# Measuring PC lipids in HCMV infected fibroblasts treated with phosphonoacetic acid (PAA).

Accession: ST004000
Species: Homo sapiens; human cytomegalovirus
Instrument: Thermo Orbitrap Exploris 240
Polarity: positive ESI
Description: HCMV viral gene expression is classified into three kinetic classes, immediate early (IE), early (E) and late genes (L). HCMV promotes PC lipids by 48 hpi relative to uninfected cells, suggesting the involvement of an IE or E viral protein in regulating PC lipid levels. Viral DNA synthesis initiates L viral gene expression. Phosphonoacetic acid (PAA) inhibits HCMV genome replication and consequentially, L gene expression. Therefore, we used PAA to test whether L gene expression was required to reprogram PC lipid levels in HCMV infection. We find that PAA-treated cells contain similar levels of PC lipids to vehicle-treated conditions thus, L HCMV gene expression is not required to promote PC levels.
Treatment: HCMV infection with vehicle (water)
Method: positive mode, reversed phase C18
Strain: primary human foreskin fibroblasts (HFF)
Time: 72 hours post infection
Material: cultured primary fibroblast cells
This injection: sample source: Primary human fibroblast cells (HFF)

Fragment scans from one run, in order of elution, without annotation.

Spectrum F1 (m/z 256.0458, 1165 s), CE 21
125.107 / 9
194.009 / 57
256.046 / 100

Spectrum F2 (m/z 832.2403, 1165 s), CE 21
127.057 / 7
149.045 / 9
158.965 / 9
221.084 / 10
239.095 / 7
279.118 / 7
281.051 / 9
295.066 / 7
299.062 / 23
355.070 / 71
359.029 / 11
415.037 / 10
428.096 / 8
832.238 / 100

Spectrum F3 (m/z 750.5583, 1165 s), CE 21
88.112 / 100
750.558 / 60

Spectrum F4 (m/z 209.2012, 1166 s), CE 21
149.023 / 4
167.034 / 1
209.201 / 100

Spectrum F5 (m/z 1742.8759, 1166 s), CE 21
198.629 / 80
221.208 / 100
223.599 / 80
386.011 / 84
860.154 / 87

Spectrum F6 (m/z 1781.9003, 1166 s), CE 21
262.412 / 97
370.740 / 96
420.503 / 86
423.333 / 93
423.997 / 88
512.215 / 98
514.451 / 100
576.627 / 85
607.379 / 90
681.389 / 88
1212.669 / 91
1355.798 / 88
1472.208 / 89
1593.627 / 98

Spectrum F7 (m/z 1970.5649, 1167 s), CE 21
177.567 / 71
219.120 / 75
248.088 / 74
800.723 / 70
1192.744 / 84
1555.568 / 100

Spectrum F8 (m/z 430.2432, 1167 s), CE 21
60.081 / 10
64.977 / 10
85.965 / 7
98.984 / 7
120.904 / 7
158.957 / 14
158.964 / 100
430.244 / 79

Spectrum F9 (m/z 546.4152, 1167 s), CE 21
92.096 / 24
96.955 / 33
120.114 / 24
156.139 / 100

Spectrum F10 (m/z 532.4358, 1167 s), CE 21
142.123 / 100
163.856 / 24
177.863 / 30
187.116 / 27
201.819 / 24
244.795 / 30

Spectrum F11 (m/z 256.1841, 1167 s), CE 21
125.107 / 1
174.106 / 1
194.009 / 4
256.184 / 100

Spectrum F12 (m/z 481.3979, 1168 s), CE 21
133.086 / 7
158.965 / 5
202.088 / 7
283.175 / 20
298.286 / 5
318.793 / 15
319.802 / 5
332.372 / 4
336.803 / 5
363.790 / 100
381.801 / 25
422.840 / 50
423.849 / 10
440.852 / 8

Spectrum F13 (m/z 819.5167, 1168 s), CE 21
86.036 / 55
97.987 / 55
101.132 / 49
156.175 / 100
193.225 / 62
270.306 / 54
366.436 / 54
407.028 / 66
561.288 / 68
588.484 / 58
692.962 / 60

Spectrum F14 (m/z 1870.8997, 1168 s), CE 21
207.085 / 85
426.332 / 95
903.679 / 89
1812.745 / 100

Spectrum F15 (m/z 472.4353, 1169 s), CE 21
67.062 / 34
102.128 / 100
139.994 / 36
210.228 / 32
375.137 / 35

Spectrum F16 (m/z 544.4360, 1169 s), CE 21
167.994 / 78
180.046 / 71
210.154 / 74
217.987 / 69
227.082 / 100
314.896 / 74
335.905 / 76
406.467 / 88

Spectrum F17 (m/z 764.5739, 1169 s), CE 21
102.128 / 100
764.574 / 37

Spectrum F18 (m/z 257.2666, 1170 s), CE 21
73.959 / 1
127.038 / 1
195.013 / 2
196.006 / 2
257.267 / 100

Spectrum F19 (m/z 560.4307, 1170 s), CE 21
70.459 / 43
81.190 / 57
82.234 / 58
90.798 / 51
110.527 / 55
111.375 / 50
115.295 / 47
158.964 / 100
170.154 / 84
295.848 / 58

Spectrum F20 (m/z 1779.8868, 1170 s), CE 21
181.600 / 90
233.470 / 82
258.155 / 92
311.216 / 80
320.939 / 79
344.214 / 95
445.374 / 86
1384.054 / 100

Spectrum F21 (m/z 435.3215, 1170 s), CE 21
54.948 / 29
64.945 / 29
141.842 / 31
165.791 / 26
165.801 / 25
190.998 / 31
195.246 / 27
341.963 / 33
377.869 / 27
435.326 / 100

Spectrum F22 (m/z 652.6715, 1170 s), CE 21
88.112 / 100
110.124 / 6
137.944 / 7
148.169 / 7
296.866 / 7
479.330 / 7
493.477 / 7
541.045 / 6
569.349 / 8
652.673 / 38

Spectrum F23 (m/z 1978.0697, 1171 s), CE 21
161.721 / 93
165.816 / 79
232.019 / 94
381.918 / 88
577.818 / 93
1441.605 / 100

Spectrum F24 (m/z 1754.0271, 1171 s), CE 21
158.141 / 79
295.700 / 71
388.690 / 90
608.443 / 78
805.736 / 76
865.849 / 77
1057.406 / 88
1592.976 / 100
1712.959 / 82

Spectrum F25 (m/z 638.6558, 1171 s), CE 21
102.128 / 100
103.063 / 19
108.071 / 19
109.026 / 17
231.818 / 18
241.130 / 19
336.353 / 18
538.541 / 29
623.242 / 19

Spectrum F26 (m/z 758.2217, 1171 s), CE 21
133.848 / 4
149.045 / 7
167.055 / 5
221.085 / 8
239.095 / 7
281.051 / 19
299.062 / 30
341.017 / 7
355.069 / 11
359.027 / 19
415.035 / 13
429.088 / 14
503.106 / 15
758.221 / 100

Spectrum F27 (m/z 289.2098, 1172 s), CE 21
69.054 / 9
78.089 / 10
88.112 / 100

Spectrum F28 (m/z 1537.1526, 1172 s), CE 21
222.938 / 85
248.315 / 74
274.702 / 77
274.769 / 80
308.366 / 75
734.869 / 100

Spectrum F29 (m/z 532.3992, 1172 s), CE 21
142.123 / 100
172.184 / 17
262.902 / 22
279.243 / 24
416.775 / 23

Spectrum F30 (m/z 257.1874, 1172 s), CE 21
57.070 / 1
77.057 / 1
93.997 / 1
194.008 / 2
195.013 / 4
196.005 / 2
231.061 / 1
257.188 / 100

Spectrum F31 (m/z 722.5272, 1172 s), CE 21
81.930 / 2
120.029 / 2
153.035 / 3
160.959 / 2
184.084 / 3
203.033 / 3
245.056 / 3
332.724 / 3
495.266 / 10
510.739 / 3
551.329 / 27
607.392 / 30
663.451 / 26
722.527 / 100

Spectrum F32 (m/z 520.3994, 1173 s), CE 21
78.218 / 100
81.665 / 84
88.569 / 74
135.590 / 75
212.621 / 69
268.584 / 91
302.720 / 83
323.116 / 86

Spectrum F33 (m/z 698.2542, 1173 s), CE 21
102.128 / 28
106.953 / 23
149.045 / 24
221.085 / 39
239.095 / 54
240.213 / 22
295.103 / 54
350.005 / 24
369.122 / 50
698.256 / 100

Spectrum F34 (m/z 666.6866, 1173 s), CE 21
102.128 / 100
111.000 / 5
130.133 / 5
166.937 / 5
189.814 / 5
262.964 / 6
497.272 / 6
565.564 / 16
666.687 / 21

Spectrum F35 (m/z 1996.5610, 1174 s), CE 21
187.263 / 87
278.668 / 89
281.539 / 99
384.938 / 85
436.092 / 81
485.239 / 80
1240.619 / 98
1903.160 / 100

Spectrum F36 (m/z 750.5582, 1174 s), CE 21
88.112 / 100
750.558 / 55

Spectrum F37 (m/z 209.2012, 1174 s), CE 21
149.023 / 4
167.034 / 1
209.201 / 100

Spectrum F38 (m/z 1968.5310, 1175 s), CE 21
154.365 / 88
181.951 / 79
182.317 / 79
205.979 / 94
232.852 / 74
282.043 / 81
395.220 / 85
467.126 / 81
492.150 / 84
547.947 / 82
1152.953 / 91
1304.723 / 100
1825.005 / 86

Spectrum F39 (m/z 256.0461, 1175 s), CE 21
125.107 / 10
194.009 / 57
256.046 / 100

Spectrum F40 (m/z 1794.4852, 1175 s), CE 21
166.601 / 90
497.162 / 94
518.737 / 96
525.436 / 90
638.353 / 100
697.653 / 97
823.833 / 92
903.869 / 100
997.712 / 96
1198.450 / 83

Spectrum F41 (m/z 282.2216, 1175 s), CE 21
91.949 / 3
97.900 / 4
105.996 / 4
253.058 / 4
282.222 / 100

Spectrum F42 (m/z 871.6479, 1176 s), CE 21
184.861 / 23
209.201 / 100
210.204 / 43
315.215 / 20
791.783 / 22

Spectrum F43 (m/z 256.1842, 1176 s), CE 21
125.107 / 1
194.009 / 4
256.184 / 100

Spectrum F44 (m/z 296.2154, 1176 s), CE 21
125.107 / 21
207.186 / 44
296.216 / 100

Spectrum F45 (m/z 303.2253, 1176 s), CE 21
88.112 / 10
102.128 / 100

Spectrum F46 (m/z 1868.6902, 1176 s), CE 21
183.083 / 80
199.420 / 92
211.576 / 97
237.485 / 79
248.170 / 77
280.298 / 97
318.949 / 83
445.994 / 95
1287.592 / 100

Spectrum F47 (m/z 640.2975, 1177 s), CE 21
79.073 / 21
102.128 / 100
103.131 / 20
122.120 / 17
140.973 / 25
154.995 / 19
155.038 / 22
224.232 / 22

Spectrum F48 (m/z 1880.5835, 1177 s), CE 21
151.692 / 71
157.500 / 74
161.055 / 60
307.101 / 68
612.565 / 76
847.111 / 71
1098.976 / 100
1111.427 / 82
1163.754 / 70

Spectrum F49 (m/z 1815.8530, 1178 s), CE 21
156.111 / 85
247.016 / 87
385.308 / 90
732.076 / 89
749.343 / 87
768.063 / 85
1050.629 / 96
1234.063 / 97
1521.993 / 93
1737.359 / 100

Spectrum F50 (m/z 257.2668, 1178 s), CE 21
81.951 / 1
101.964 / 1
130.982 / 1
137.947 / 1
189.969 / 1
193.876 / 1
195.013 / 3
196.006 / 1
257.267 / 100

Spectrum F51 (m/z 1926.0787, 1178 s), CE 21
195.791 / 64
224.373 / 69
255.393 / 52
278.807 / 60
319.827 / 58
425.127 / 61
447.585 / 77
1422.962 / 100
1862.825 / 66

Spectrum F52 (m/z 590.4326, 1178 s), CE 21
70.018 / 14
100.890 / 17
102.128 / 100
233.734 / 15
286.256 / 13
291.711 / 16
339.063 / 16
577.031 / 15
590.431 / 42

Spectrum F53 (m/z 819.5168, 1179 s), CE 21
112.081 / 37
136.929 / 45
156.175 / 100
366.063 / 39
396.789 / 40
507.307 / 43
583.624 / 44
731.714 / 46

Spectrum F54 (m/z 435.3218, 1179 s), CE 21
89.936 / 21
228.101 / 24
266.179 / 23
277.035 / 20
435.325 / 100

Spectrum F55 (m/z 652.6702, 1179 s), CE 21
88.112 / 100
88.901 / 6
158.964 / 10
195.898 / 6
255.827 / 7
366.107 / 7
387.216 / 6
565.565 / 9
577.361 / 7
649.222 / 8
652.673 / 41

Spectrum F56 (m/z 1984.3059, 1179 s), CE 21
164.274 / 82
170.485 / 86
187.466 / 94
207.182 / 88
237.689 / 81
241.350 / 87
279.448 / 83
302.385 / 87
316.485 / 88
609.833 / 83
737.720 / 89
789.954 / 92
1106.135 / 100
1879.629 / 98

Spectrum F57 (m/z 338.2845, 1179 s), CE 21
53.002 / 6
97.101 / 6
207.186 / 6
256.263 / 81
303.305 / 9
321.315 / 16
338.286 / 100

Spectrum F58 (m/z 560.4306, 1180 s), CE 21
78.053 / 56
116.003 / 60
140.968 / 63
158.964 / 100
170.154 / 96
195.021 / 68
229.959 / 70
504.444 / 60
516.965 / 67

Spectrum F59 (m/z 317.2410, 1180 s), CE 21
66.929 / 8
96.922 / 8
102.128 / 100
170.928 / 7
290.812 / 9

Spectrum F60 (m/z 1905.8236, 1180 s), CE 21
192.286 / 93
202.954 / 81
268.403 / 80
285.250 / 76
313.032 / 87
339.171 / 89
352.758 / 82
385.030 / 77
439.711 / 100
458.850 / 90
507.698 / 89
863.251 / 79
1032.028 / 97
1774.198 / 95

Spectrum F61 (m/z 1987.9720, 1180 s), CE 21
180.660 / 72
277.422 / 99
326.586 / 83
361.390 / 86
381.607 / 87
453.833 / 83
1746.996 / 100

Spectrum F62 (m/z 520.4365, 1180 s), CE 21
56.008 / 100
63.936 / 77
64.086 / 89
83.941 / 93
104.947 / 91
222.123 / 94
359.443 / 89

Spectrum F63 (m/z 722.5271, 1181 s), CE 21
132.985 / 3
178.825 / 2
185.796 / 2
195.824 / 2
266.332 / 3
286.060 / 3
329.665 / 3
384.050 / 3
495.267 / 13
509.667 / 3
551.328 / 23
607.392 / 31
663.452 / 40
722.527 / 100

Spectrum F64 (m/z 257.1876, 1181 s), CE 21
50.020 / 1
56.027 / 1
173.029 / 1
195.013 / 3
196.005 / 1
257.188 / 100

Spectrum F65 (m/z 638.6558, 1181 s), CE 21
70.964 / 11
102.128 / 100
103.131 / 13
197.120 / 11
204.849 / 12
389.407 / 12
568.143 / 12

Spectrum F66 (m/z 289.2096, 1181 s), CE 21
53.935 / 9
69.942 / 8
80.951 / 8
88.112 / 100
98.132 / 8
102.041 / 8
234.906 / 10

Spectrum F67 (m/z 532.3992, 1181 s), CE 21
59.938 / 26
82.902 / 22
103.957 / 20
119.001 / 23
125.990 / 27
142.123 / 100
346.046 / 22
381.198 / 20
471.795 / 24

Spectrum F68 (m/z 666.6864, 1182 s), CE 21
82.955 / 4
102.128 / 100
130.023 / 4
202.089 / 6
230.952 / 5
236.102 / 4
309.328 / 6
565.566 / 20
590.880 / 6
666.690 / 16

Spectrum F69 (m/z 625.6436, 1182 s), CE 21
88.112 / 100
91.979 / 16
118.127 / 14
160.801 / 16
201.241 / 15
208.853 / 15
232.808 / 17
321.931 / 16
513.256 / 45
519.725 / 18
566.568 / 33
625.638 / 36

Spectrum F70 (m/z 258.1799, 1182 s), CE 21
62.002 / 3
125.047 / 3
196.005 / 10
258.179 / 100

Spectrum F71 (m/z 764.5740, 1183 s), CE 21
102.128 / 100
764.574 / 35

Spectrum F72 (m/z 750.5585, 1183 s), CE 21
88.112 / 100
750.558 / 50

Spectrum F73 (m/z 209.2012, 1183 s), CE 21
149.023 / 3
167.034 / 1
209.201 / 100

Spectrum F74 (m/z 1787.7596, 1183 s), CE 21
179.646 / 55
182.030 / 56
202.090 / 100
245.816 / 59
315.173 / 62
473.192 / 65
571.889 / 69
605.239 / 54
1144.923 / 66

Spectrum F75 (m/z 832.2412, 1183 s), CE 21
170.191 / 52
214.883 / 32
221.084 / 33
281.051 / 64
282.052 / 45
299.062 / 57
351.177 / 30
355.070 / 100
356.071 / 71
430.086 / 35
625.008 / 32
672.361 / 32
696.635 / 29

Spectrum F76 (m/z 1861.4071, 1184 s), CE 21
165.655 / 81
242.711 / 86
271.327 / 82
316.532 / 77
366.140 / 82
514.818 / 72
565.430 / 82
699.557 / 84
999.090 / 87
1319.066 / 77
1799.951 / 100

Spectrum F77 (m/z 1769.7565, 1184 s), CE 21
211.551 / 86
212.832 / 75
214.780 / 73
245.437 / 85
305.363 / 81
324.010 / 78
784.592 / 90
983.994 / 90
1677.844 / 100

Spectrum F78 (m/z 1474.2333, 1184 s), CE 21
168.070 / 78
758.730 / 81
920.829 / 88
963.475 / 100
973.562 / 96
982.511 / 86

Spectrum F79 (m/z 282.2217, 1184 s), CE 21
79.021 / 3
80.054 / 4
84.113 / 4
90.977 / 3
241.114 / 4
282.222 / 100

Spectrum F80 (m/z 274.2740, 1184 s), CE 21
53.525 / 6
63.042 / 6
70.603 / 6
71.677 / 6
95.390 / 6
179.591 / 6
182.583 / 6
274.274 / 100

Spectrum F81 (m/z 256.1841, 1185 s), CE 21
125.108 / 1
194.009 / 4
256.184 / 100

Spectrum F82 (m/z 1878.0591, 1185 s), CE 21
157.334 / 85
178.487 / 85
228.726 / 93
343.925 / 84
358.839 / 96
424.331 / 87
469.907 / 90
789.787 / 92
1119.147 / 91
1863.268 / 100

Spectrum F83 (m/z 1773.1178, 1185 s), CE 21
151.670 / 68
165.548 / 66
174.626 / 72
179.571 / 67
218.631 / 76
231.736 / 85
280.263 / 77
320.493 / 75
336.894 / 77
422.144 / 73
592.570 / 75
1348.697 / 100

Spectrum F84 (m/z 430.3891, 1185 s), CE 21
60.081 / 18
64.977 / 10
136.099 / 6
158.964 / 100
268.119 / 6
289.967 / 6
300.856 / 6
430.388 / 11

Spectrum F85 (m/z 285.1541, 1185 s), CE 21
62.082 / 7
80.948 / 9
108.976 / 8
116.966 / 30
140.072 / 7
159.013 / 66
193.979 / 8
201.059 / 47
241.091 / 30
243.107 / 87
252.222 / 9
285.153 / 100

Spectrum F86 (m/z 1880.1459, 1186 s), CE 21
173.334 / 51
202.090 / 100
236.635 / 66
504.398 / 68
559.932 / 55
604.374 / 69
662.080 / 58
764.814 / 66
915.436 / 60
1192.404 / 81
1363.442 / 60
1727.489 / 66

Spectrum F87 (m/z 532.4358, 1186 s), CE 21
66.905 / 21
142.123 / 100
163.861 / 24
254.767 / 23
282.301 / 25
307.962 / 25
375.854 / 26
483.207 / 25

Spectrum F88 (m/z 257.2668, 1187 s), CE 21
62.090 / 1
79.007 / 1
156.087 / 1
173.029 / 1
195.012 / 2
196.005 / 1
257.267 / 100

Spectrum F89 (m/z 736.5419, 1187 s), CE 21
93.911 / 4
97.914 / 3
295.102 / 4
364.947 / 3
495.267 / 3
531.013 / 3
551.329 / 9
607.390 / 14
663.450 / 13
736.542 / 100

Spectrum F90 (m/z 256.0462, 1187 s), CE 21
125.107 / 11
194.009 / 54
256.046 / 100

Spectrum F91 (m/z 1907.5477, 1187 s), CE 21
251.409 / 79
256.428 / 75
307.831 / 84
397.442 / 78
591.272 / 81
808.295 / 95
1293.307 / 100
